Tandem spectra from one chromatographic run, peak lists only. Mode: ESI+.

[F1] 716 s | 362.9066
57.073,741; 90.977,2372; 158.966,10000; 159.977,1398;
162.051,1313; 218.192,932; 226.957,4280; 230.064,1525;
231.067,381; 232.066,847; 233.175,424; 240.059,1821;
242.049,932; 303.235,1228; 318.214,720; 344.262,995;
360.377,1673; 361.273,741

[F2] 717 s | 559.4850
107.085,1727; 158.963,10000; 164.140,2730; 181.080,2129;
193.083,2209; 199.151,2571; 200.954,2209; 216.921,2008;
218.915,3052; 226.954,9678; 245.071,2169; 249.107,1807;
251.017,2250; 295.149,2169; 299.930,2571; 366.915,2451;
405.899,1968; 423.176,2049; 424.877,2129; 426.145,1888;
446.379,1848; 521.426,1767

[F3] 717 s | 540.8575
65.974,1650; 120.064,2424; 129.992,1852; 135.008,1549;
157.101,1515; 158.963,2761; 197.978,3604; 200.953,10000;
200.989,2155; 201.952,1515; 226.953,5083; 251.124,1549;
265.964,3804; 267.069,1650; 282.275,3804; 283.287,2627;
294.944,1953; 310.925,1515; 330.848,1718; 405.186,1750;
470.301,1515; 497.405,1750

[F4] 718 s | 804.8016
147.095,1793; 158.962,4619; 217.108,1824; 221.082,2036;
226.954,7021; 227.957,3101; 244.968,1520; 290.178,1732;
362.930,4619; 401.940,1642; 430.919,10000; 431.982,1732;
463.352,1946; 465.213,1885; 498.910,2189; 499.912,1946;
566.891,4741; 634.874,1702; 665.542,1581; 737.534,1520;
801.066,1550; 801.683,1642

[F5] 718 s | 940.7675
158.963,3398; 226.954,10000; 228.954,1797; 242.920,1569;
294.933,1536; 295.941,1699; 328.892,1830; 362.931,3203;
363.940,1569; 401.947,1666; 430.916,4053; 437.189,2091;
454.145,1797; 498.898,3269; 499.903,1993; 514.893,1666;
567.887,2844; 634.883,1993; 641.136,1602; 770.856,1635;
907.827,1765; 937.910,1569

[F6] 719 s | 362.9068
90.978,4241; 95.937,934; 149.120,1012; 158.966,10000;
159.964,1129; 160.965,428; 161.008,409; 226.168,992;
226.953,3501; 227.958,914; 228.031,778; 230.062,2316;
231.071,1304; 232.051,973; 232.118,992; 240.059,2140;
241.053,1031; 305.221,875; 323.114,409; 361.186,603

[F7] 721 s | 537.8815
106.951,1065; 129.988,10000; 158.967,3937; 159.966,1174;
171.125,1196; 197.969,1261; 200.953,4524; 223.980,1217;
226.840,1109; 226.955,2871; 230.931,1196; 249.116,1261;
265.963,4282; 266.962,1065; 268.939,1261; 281.298,2153;
282.282,3064; 282.313,1131; 283.283,1131; 310.935,1087;
388.896,1174; 536.351,1196

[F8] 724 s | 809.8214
106.967,851; 150.150,10000; 151.156,1785; 187.178,781;
191.095,823; 200.987,823; 226.985,1855; 266.000,2637;
267.008,1270; 271.020,851; 294.984,977; 336.981,1465;
362.978,2260; 402.001,1534; 404.977,1715; 430.982,3069;
442.989,851; 469.991,2524; 522.674,809; 540.967,1270;
647.989,767; 806.655,823

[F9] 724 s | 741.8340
158.988,1149; 200.986,3130; 226.986,10000; 227.991,1171;
266.003,5854; 313.336,1171; 334.006,1261; 336.983,5879;
340.320,1239; 362.979,4370; 381.351,1171; 401.156,1216;
401.991,1216; 404.977,4280; 433.301,1284; 433.995,1418;
446.957,1194; 498.992,1396; 502.965,1216; 514.967,1261;
583.970,1126; 685.549,1149

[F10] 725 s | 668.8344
158.982,1113; 226.973,9570; 227.972,1699; 242.954,1191;
268.979,1133; 294.969,1699; 326.916,1016; 362.960,6445;
402.969,1289; 421.345,977; 430.956,4688; 436.920,1133;
461.045,1094; 469.981,1016; 498.956,1855; 566.941,2578;
601.397,1230; 610.933,1016; 634.937,2773; 665.578,10000;
666.589,8086; 666.834,1152

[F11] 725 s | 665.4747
130.167,1309; 150.991,1268; 158.980,2781; 216.947,2045;
226.972,10000; 227.969,2310; 265.986,1124; 294.968,5440;
307.198,1083; 312.326,1309; 326.928,1247; 336.965,1124;
362.960,2045; 409.314,1391; 419.011,1083; 420.908,1083;
430.955,2310; 498.951,1288; 502.915,1206; 600.304,1083;
607.425,1083; 663.488,1513

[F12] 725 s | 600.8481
124.103,1456; 150.141,1357; 158.982,2913; 200.964,2690;
226.892,1383; 226.974,10000; 227.974,1357; 266.183,1531;
294.966,4272; 318.338,1284; 336.954,1357; 361.214,1309;
362.963,6841; 430.957,8345; 465.266,1630; 498.945,1555;
500.953,2025; 558.607,3555; 559.635,1531; 563.909,1827;
566.943,1605; 598.463,1333

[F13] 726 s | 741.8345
135.060,1527; 150.151,1815; 158.981,1787; 200.970,4062;
207.119,1700; 218.944,1527; 226.975,10000; 230.151,1671;
242.951,3604; 265.988,2939; 294.959,1729; 335.086,1556;
336.962,3574; 362.963,3457; 378.940,1499; 401.962,2537;
430.955,3054; 447.943,1556; 472.950,4639; 540.948,1499;
677.577,1671; 739.038,1556

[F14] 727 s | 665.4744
158.969,4543; 197.974,1197; 218.917,953; 226.952,10000;
227.963,1967; 255.935,912; 295.934,1014; 313.275,953;
325.211,1035; 336.930,933; 352.895,1035; 362.246,953;
362.924,4240; 383.257,1542; 407.144,933; 420.895,1319;
430.239,1075; 430.922,4259; 465.214,994; 605.553,912;
652.860,1156; 662.793,1197

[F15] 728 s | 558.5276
129.072,3294; 129.989,3235; 140.960,2575; 158.967,5748;
172.123,3774; 176.168,3413; 200.946,5449; 216.925,6048;
218.929,2696; 226.950,10000; 227.957,4012; 230.927,2335;
289.149,3235; 327.144,2216; 347.178,2397; 366.904,2995;
367.919,2755; 420.878,3893; 423.442,2216; 424.840,2216;
503.889,3713; 537.425,2696

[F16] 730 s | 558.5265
109.100,3294; 158.966,10000; 200.956,7092; 216.922,6648;
218.920,3863; 226.952,6965; 227.966,3102; 230.928,5952;
271.277,3735; 301.228,3357; 307.188,3039; 313.111,3102;
352.912,4370; 354.079,3609; 362.923,3165; 366.913,3672;
391.809,3228; 480.694,2976; 537.538,3483; 556.417,3165;
556.460,3672; 556.521,3294

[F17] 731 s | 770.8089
158.980,1624; 226.973,10000; 242.947,369; 266.001,341;
294.966,2209; 295.973,352; 309.214,341; 337.199,363;
362.961,6167; 363.963,568; 364.957,698; 365.112,358;
413.294,398; 430.169,398; 430.957,3271; 431.961,863;
498.949,1204; 499.956,573; 500.953,636; 566.941,369;
634.941,562; 768.532,443

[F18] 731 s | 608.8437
158.982,1993; 165.145,1769; 200.972,10000; 202.975,2347;
226.969,3730; 230.960,2316; 242.943,1832; 265.989,4470;
267.986,1801; 271.003,2090; 333.983,1801; 336.960,8584;
363.028,1704; 363.950,1769; 379.280,1962; 404.952,2251;
406.974,1865; 430.945,3313; 472.937,3408; 472.967,1704;
515.919,1736; 606.954,1736

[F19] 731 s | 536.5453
90.987,3575; 107.099,3707; 121.117,3907; 122.114,3641;
130.000,7348; 157.116,3443; 158.978,9401; 159.986,3509;
161.154,3377; 171.135,3443; 197.994,4899; 200.968,4436;
207.127,3575; 207.156,3974; 211.174,4436; 226.973,10000;
265.990,8678; 266.979,3841; 282.314,3509; 284.318,4106;
360.828,3377; 396.289,3509

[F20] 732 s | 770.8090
158.980,1060; 226.973,10000; 227.978,779; 294.966,1443;
362.963,4512; 363.965,583; 364.970,315; 430.956,4626;
498.947,676; 566.941,656; 634.932,349; 634.961,411;
702.924,407; 767.546,695

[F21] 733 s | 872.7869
158.979,1694; 226.975,9512; 362.961,10000; 393.339,2247;
394.329,1759; 422.293,1857; 430.941,2800; 430.967,6387;
469.982,1954; 498.942,3323; 530.913,1564; 537.985,1759;
540.958,1531; 566.946,3909; 607.460,1531; 701.481,1824;
702.962,2476; 770.917,3127; 771.939,1564; 790.140,1597;
802.682,1498; 806.611,1531

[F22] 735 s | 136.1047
92.035,548; 93.042,640; 93.055,503; 94.057,603;
103.034,411; 105.042,457; 106.048,3381; 107.051,996;
108.063,512; 117.038,740; 118.049,585; 120.061,4817;
121.068,10000; 122.070,1362; 132.064,439; 134.073,3665

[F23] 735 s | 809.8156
150.102,9546; 158.938,2264; 198.930,2452; 200.912,3811;
226.916,10000; 242.874,2717; 263.047,2340; 265.917,8076;
268.922,3020; 294.884,3320; 336.870,4226; 362.872,3584;
401.870,8828; 404.847,5547; 430.846,4529; 469.857,4114;
471.847,2264; 472.820,2981; 525.322,2113; 537.828,2415;
583.771,3508; 634.781,2529

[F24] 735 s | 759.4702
200.920,3040; 226.915,10000; 227.917,1681; 294.895,2330;
302.929,1681; 310.081,1681; 336.869,3303; 352.832,4690;
362.862,2715; 404.834,1741; 415.794,1976; 420.812,3127;
430.839,2065; 465.136,1564; 472.834,2478; 566.800,1858;
608.774,1711; 691.407,4778; 692.414,2272; 693.420,2065;
695.363,1741; 757.501,1858

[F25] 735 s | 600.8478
150.103,685; 158.937,2394; 200.925,663; 203.137,652;
226.914,10000; 294.896,899; 296.843,696; 310.954,663;
326.834,764; 362.863,4797; 364.849,674; 430.843,2371;
464.797,607; 498.818,1011; 558.459,1617; 563.053,674;
566.803,978; 567.799,551; 579.481,584; 597.377,618;
598.309,539; 598.377,573

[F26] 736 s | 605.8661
121.083,1981; 129.969,3157; 130.973,1826; 132.969,1951;
158.936,2786; 175.013,1455; 197.943,1672; 198.922,1486;
200.918,6313; 226.911,6597; 227.917,1455; 242.880,2074;
265.918,10000; 282.230,1517; 282.822,1517; 323.197,2106;
341.185,1578; 353.299,1517; 362.890,2074; 366.843,1641;
401.865,1486; 602.331,1641

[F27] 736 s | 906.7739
158.982,633; 226.973,6226; 294.966,840; 362.959,5083;
363.960,633; 364.970,560; 430.952,10000; 431.958,2179;
432.968,903; 455.362,591; 498.946,5718; 499.948,923;
500.954,560; 566.936,4958; 567.934,706; 633.275,581;
634.935,1152; 636.003,623; 685.027,560; 702.928,1141;
719.929,560; 862.354,602

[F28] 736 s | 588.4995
129.995,4209; 136.121,4289; 158.976,5397; 174.951,4845;
195.126,4686; 198.970,4765; 216.959,3652; 219.198,3733;
226.970,10000; 244.148,4686; 263.157,3892; 264.945,4686;
336.963,5635; 342.907,4051; 362.951,4924; 366.925,4448;
385.247,3733; 411.158,3892; 437.308,3733; 472.937,4448;
540.949,3652; 586.531,3733

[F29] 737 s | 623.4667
129.998,1448; 158.977,3967; 174.953,1313; 200.965,3218;
201.971,1340; 216.944,2573; 217.957,1287; 218.941,1367;
220.125,1903; 223.111,1501; 226.971,10000; 227.995,1501;
265.993,1421; 283.092,1689; 347.233,1394; 352.923,1313;
362.948,1823; 404.953,1930; 406.239,1421; 407.020,1394;
521.337,1313; 621.437,1340

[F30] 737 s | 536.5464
105.077,1897; 129.997,10000; 158.979,3751; 185.154,2672;
197.138,2112; 197.994,4008; 198.976,2327; 200.974,1854;
221.989,2327; 226.967,4740; 230.953,3448; 232.932,1982;
261.078,1939; 265.993,4697; 285.320,3061; 298.940,2284;
312.359,1897; 476.502,2112; 533.499,2025; 533.628,1897;
534.447,4137; 534.580,2587

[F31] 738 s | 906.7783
226.986,7036; 227.993,622; 242.960,644; 294.985,1110;
298.063,743; 362.979,5918; 363.982,677; 376.410,610;
430.977,10000; 431.983,1321; 432.980,588; 498.976,5337;
499.981,1221; 500.985,854; 563.542,1277; 566.976,4119;
588.664,610; 634.969,1498; 635.971,788; 770.985,1332;
771.972,633; 776.665,644

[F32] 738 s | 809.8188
90.992,1704; 150.148,8691; 151.157,1676; 158.987,3865;
159.995,1790; 198.012,1761; 203.093,1591; 226.985,10000;
242.962,1620; 265.998,7217; 351.303,1620; 362.984,3096;
406.024,2074; 430.977,4204; 447.969,2898; 465.257,1761;
469.997,3552; 471.084,1648; 472.976,2642; 583.951,1676;
742.644,1534; 805.742,1591

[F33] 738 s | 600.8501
158.987,3955; 165.150,1096; 172.971,976; 226.985,10000;
294.980,1713; 336.977,976; 356.414,1010; 362.209,1010;
362.981,4692; 363.983,1147; 404.982,976; 406.016,925;
430.977,3750; 431.977,993; 498.972,1678; 500.006,1078;
558.635,1096; 559.629,993; 565.429,1267; 566.982,1010;
598.319,1593; 598.562,1438

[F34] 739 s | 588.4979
158.982,3930; 174.967,2827; 200.973,10000; 208.961,3311;
211.232,3172; 226.972,9174; 227.985,3998; 236.198,3102;
257.950,3034; 311.300,2827; 313.308,5242; 319.176,2827;
336.293,4618; 336.963,6138; 362.957,3034; 363.969,2966;
384.371,3862; 385.215,3311; 403.999,3654; 404.952,4069;
520.305,4069; 580.066,3172

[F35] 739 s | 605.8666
106.966,1278; 130.001,1417; 158.983,1583; 197.999,1750;
198.988,1528; 200.975,10000; 201.973,2695; 226.973,5640;
240.969,1694; 252.121,1555; 265.990,7583; 266.994,1250;
268.993,1361; 324.177,1361; 361.164,1333; 362.965,2306;
404.969,1611; 437.786,1639; 448.014,1278; 548.539,1444;
602.616,1472; 603.493,1694

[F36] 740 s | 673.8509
133.001,1449; 136.129,2102; 158.982,1666; 174.964,1545;
200.973,6499; 202.193,1473; 226.977,10000; 227.988,1498;
242.950,2343; 265.991,8428; 268.962,1666; 277.208,1425;
332.947,1740; 336.968,8140; 337.012,1643; 354.145,1666;
362.961,2488; 404.957,1328; 430.961,1425; 506.927,1328;
507.264,1328; 541.556,1594

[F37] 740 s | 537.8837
107.098,2735; 121.114,1838; 130.002,2510; 133.006,2689;
158.983,2554; 169.119,2017; 180.170,2914; 197.995,4888;
198.985,2063; 200.971,10000; 204.127,2107; 207.138,2063;
226.971,6634; 230.948,3182; 266.001,9054; 267.086,2689;
282.311,4707; 313.304,1838; 374.983,2645; 383.322,2286;
535.382,1882; 535.491,2063

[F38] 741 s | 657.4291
150.137,1030; 158.973,1360; 200.962,1765; 226.965,2593;
228.964,1396; 233.054,992; 315.052,992; 326.997,1048;
338.183,956; 362.945,1030; 366.922,1085; 399.278,974;
430.936,1893; 472.929,2041; 502.898,992; 584.167,1011;
588.568,2316; 589.517,10000; 590.518,3125; 590.570,1562;
655.463,974; 655.574,2703

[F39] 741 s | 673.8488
121.098,1205; 129.995,1326; 136.118,1373; 150.141,1157;
158.974,1494; 200.966,3059; 226.966,10000; 265.982,8047;
336.949,2096; 362.949,1445; 378.924,1157; 401.979,1252;
404.956,1903; 405.117,1277; 417.939,1301; 422.288,1398;
430.939,2434; 438.927,1445; 502.949,1180; 607.472,1398;
671.689,1133; 671.761,1133

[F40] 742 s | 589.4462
121.104,1904; 137.142,1865; 158.970,4522; 200.959,3690;
226.957,10000; 226.990,1943; 227.953,1904; 249.931,2261;
273.144,2261; 282.291,2301; 299.172,1943; 311.266,2102;
321.226,2062; 336.927,3531; 346.273,2142; 362.953,2856;
393.295,1904; 434.923,2538; 473.348,2420; 502.875,2142;
547.251,1943; 587.577,2974

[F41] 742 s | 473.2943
90.977,2908; 107.966,2326; 129.991,2792; 135.008,2560;
150.013,2676; 158.966,6283; 169.108,2966; 199.060,4478;
200.065,10000; 200.956,7210; 201.066,3723; 202.067,6978;
203.065,3024; 215.070,2908; 230.929,2966; 268.129,3897;
270.136,2618; 337.065,2384; 383.330,2734; 417.280,2792;
431.122,3024; 450.876,2618

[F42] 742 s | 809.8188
150.132,7905; 151.137,3518; 158.967,2122; 200.959,2180;
226.959,10000; 265.971,3923; 294.940,2325; 331.270,2064;
359.231,1686; 362.930,2180; 401.946,3140; 402.951,1656;
404.929,3779; 430.924,5610; 469.930,1860; 472.913,2500;
514.871,1599; 540.913,3284; 649.438,1686; 741.549,4041;
770.835,1656; 805.739,1599

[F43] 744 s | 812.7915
135.118,1443; 149.128,1541; 150.143,10000; 151.139,1541;
226.975,4524; 276.119,1541; 362.962,3350; 381.330,1516;
401.970,2788; 430.953,2177; 472.954,1736; 474.981,2739;
498.947,1589; 537.972,1565; 540.938,1833; 568.960,1516;
605.940,1638; 605.974,2666; 606.971,1516; 608.930,2617;
676.962,1638; 744.931,1663

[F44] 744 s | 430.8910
90.995,1204; 119.070,389; 158.995,10000; 159.994,545;
176.066,333; 226.996,3606; 227.082,347; 256.154,389;
311.354,418; 317.145,496; 403.364,333; 428.463,326

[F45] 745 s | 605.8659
130.013,3232; 141.007,1733; 158.993,5435; 198.014,3301;
200.991,10000; 201.998,2000; 226.997,9600; 227.989,1666;
230.968,1367; 243.984,1433; 245.135,1766; 266.013,9766;
274.303,2400; 289.148,1566; 294.992,2534; 310.990,1500;
336.995,2433; 352.975,1666; 430.984,1766; 540.450,1733;
561.001,1866; 603.526,3000

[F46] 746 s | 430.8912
90.986,617; 97.986,309; 105.967,418; 150.144,341;
158.980,10000; 159.984,1409; 226.974,2720; 227.982,347;
363.112,328; 378.409,315; 429.217,367

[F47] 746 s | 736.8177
158.977,1744; 226.974,10000; 294.968,2744; 303.006,979;
310.956,1383; 362.960,5190; 369.282,1298; 375.349,1213;
430.956,5381; 431.967,1851; 434.938,1404; 498.944,1575;
518.840,1107; 566.949,1340; 570.913,1107; 634.944,2874;
638.935,1000; 665.564,1255; 666.577,1234; 702.933,3767;
703.928,1064; 734.441,979

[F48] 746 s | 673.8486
130.999,1686; 150.140,3521; 151.140,1835; 158.979,5859;
200.973,8223; 201.964,1598; 226.975,10000; 227.982,1716;
242.945,1627; 265.987,7129; 266.996,1804; 294.977,1775;
336.960,2367; 348.204,1656; 354.160,1569; 366.939,1569;
401.976,1775; 402.981,1509; 404.955,2839; 443.971,1864;
501.943,1569; 530.524,1538

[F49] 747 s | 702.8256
158.963,1486; 226.951,10000; 227.953,412; 294.938,1241;
362.925,4277; 363.929,339; 430.912,1621

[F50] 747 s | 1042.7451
158.820,1608; 226.952,9297; 294.941,2339; 362.926,5205;
420.380,1521; 430.914,8887; 431.956,1930; 432.003,2018;
495.365,1492; 498.898,6870; 522.578,1754; 566.880,8481;
567.272,1550; 634.873,10000; 642.152,1550; 702.857,7515;
703.879,2749; 704.871,1550; 770.847,6782; 838.836,2749;
840.833,1666; 974.797,2135

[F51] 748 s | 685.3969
150.126,3123; 213.956,1863; 226.950,3008; 247.123,1719;
265.958,4270; 276.929,1748; 333.943,1633; 336.942,1691;
359.199,1661; 363.914,1661; 366.919,1604; 391.935,1691;
420.899,1661; 430.927,1748; 540.880,1604; 615.488,10000;
615.526,3955; 616.490,5303; 617.497,3467; 623.516,1719;
676.883,1661; 683.480,2981

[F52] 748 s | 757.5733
129.997,2070; 158.963,2702; 185.074,2140; 200.955,3720;
226.950,10000; 265.961,5439; 284.921,2702; 294.935,2982;
336.924,3402; 353.903,2245; 362.928,3930; 370.086,2070;
401.941,3124; 404.917,4351; 409.113,2245; 420.878,2702;
420.910,2527; 430.912,6384; 472.911,2912; 605.943,2070;
691.534,2807; 755.471,2491

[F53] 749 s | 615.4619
137.008,7498; 150.132,5215; 158.968,5215; 165.134,6954;
167.009,5760; 200.950,6627; 226.947,9348; 244.148,6086;
282.274,5975; 303.232,9126; 307.315,5760; 310.228,10000;
313.276,5000; 333.249,5541; 347.175,5649; 353.089,5108;
379.911,5649; 401.936,5215; 430.912,7169; 447.891,5215;
465.201,5868; 613.507,5434

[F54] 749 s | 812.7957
123.043,1750; 150.126,10000; 152.133,2063; 158.967,1719;
226.951,3093; 227.951,2063; 242.929,3281; 265.959,2094;
362.932,2281; 363.919,1687; 430.908,3906; 469.913,1656;
472.913,4375; 540.880,3501; 583.883,2219; 605.870,1625;
608.877,1875; 673.875,1625; 678.908,2063; 744.831,1656;
788.833,1813; 809.644,1719

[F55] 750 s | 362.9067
90.978,4314; 158.964,10000; 159.078,612; 164.034,551;
226.951,3916; 230.058,4038; 232.057,1193; 233.066,1437;
240.058,1652; 241.051,1040; 242.051,3090; 360.275,1162;
361.251,1101

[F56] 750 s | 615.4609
189.090,8252; 201.959,9366; 209.080,6985; 226.954,9679;
265.962,9046; 266.966,10000; 313.263,6508; 326.900,6824;
343.182,6668; 354.886,8412; 378.918,6191; 404.934,9527;
410.879,6824; 447.903,6824; 475.330,6031; 479.369,9527;
558.542,6508; 573.366,8092; 584.870,6668; 612.433,8252;
613.325,10000; 613.527,6031

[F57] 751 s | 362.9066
90.962,1227; 90.981,857; 145.073,857; 148.112,555;
158.963,10000; 160.964,756; 165.091,740; 173.066,1059;
226.949,1882; 230.056,1344; 231.065,823; 231.870,874;
232.060,1059; 233.064,941; 240.052,1428; 243.045,656;
295.102,756; 304.766,555; 361.213,605; 361.254,638;
361.360,504

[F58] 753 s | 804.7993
158.961,1943; 226.952,10000; 362.928,2515; 363.949,1143;
393.913,1257; 430.916,4324; 431.925,1105; 469.932,1371;
490.863,1143; 498.914,2742; 540.886,1010; 543.886,1162;
566.867,1047; 566.910,1010; 568.904,1848; 584.538,1028;
634.884,1162; 702.869,2629; 703.988,1086; 770.862,1696;
777.788,1010; 801.679,1010

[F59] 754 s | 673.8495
73.943,1700; 129.989,3198; 151.131,2133; 200.952,4756;
218.923,1499; 221.969,1556; 226.951,9800; 250.183,1931;
265.965,10000; 266.969,1412; 336.928,6426; 344.226,1671;
366.905,1556; 381.316,1412; 399.983,1815; 434.913,1902;
452.352,1527; 474.888,1844; 606.435,1440; 634.857,1584;
638.332,1499; 671.418,1787

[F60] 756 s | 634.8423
158.989,1984; 226.987,10000; 227.990,413; 294.985,530;
362.984,1050; 430.981,495

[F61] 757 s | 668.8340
90.986,1185; 150.145,844; 158.980,3069; 159.982,942;
226.973,10000; 294.964,1039; 300.997,1055; 329.009,909;
362.965,5244; 366.404,828; 392.957,1120; 430.960,6250;
431.966,844; 447.945,925; 461.088,844; 498.948,2532;
566.946,4124; 598.527,925; 634.937,1331; 635.925,958;
665.632,861; 667.329,876

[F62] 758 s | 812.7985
150.143,10000; 151.145,1752; 226.976,2668; 228.984,1120;
242.949,1487; 353.300,1304; 401.977,1344; 404.954,1487;
430.957,1752; 465.290,1202; 469.975,3137; 470.965,1202;
515.941,1283; 537.971,2607; 540.940,3767; 582.913,1262;
673.950,1120; 676.919,1344; 746.710,1181; 770.925,1487;
786.917,1609; 787.925,1548

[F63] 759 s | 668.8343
129.991,825; 158.968,854; 216.924,738; 226.960,10000;
227.959,781; 230.932,869; 265.969,1057; 294.952,1592;
362.941,4646; 363.937,1259; 397.301,767; 430.929,2373;
431.936,1476; 434.921,825; 472.935,1013; 498.923,1636;
503.895,796; 566.910,1230; 614.621,738; 634.897,970;
641.876,912; 666.635,796

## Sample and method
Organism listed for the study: Scleractinia
Mass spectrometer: maXis
Preparation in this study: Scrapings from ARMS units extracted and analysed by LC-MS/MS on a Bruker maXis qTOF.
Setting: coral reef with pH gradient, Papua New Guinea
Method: maXis qTOF LC-MS
Material: ARMS unit scrapings
Dataset: Papua New Guinea pH gradient ARMS
Tags: marine, coral, ARMS
Accession: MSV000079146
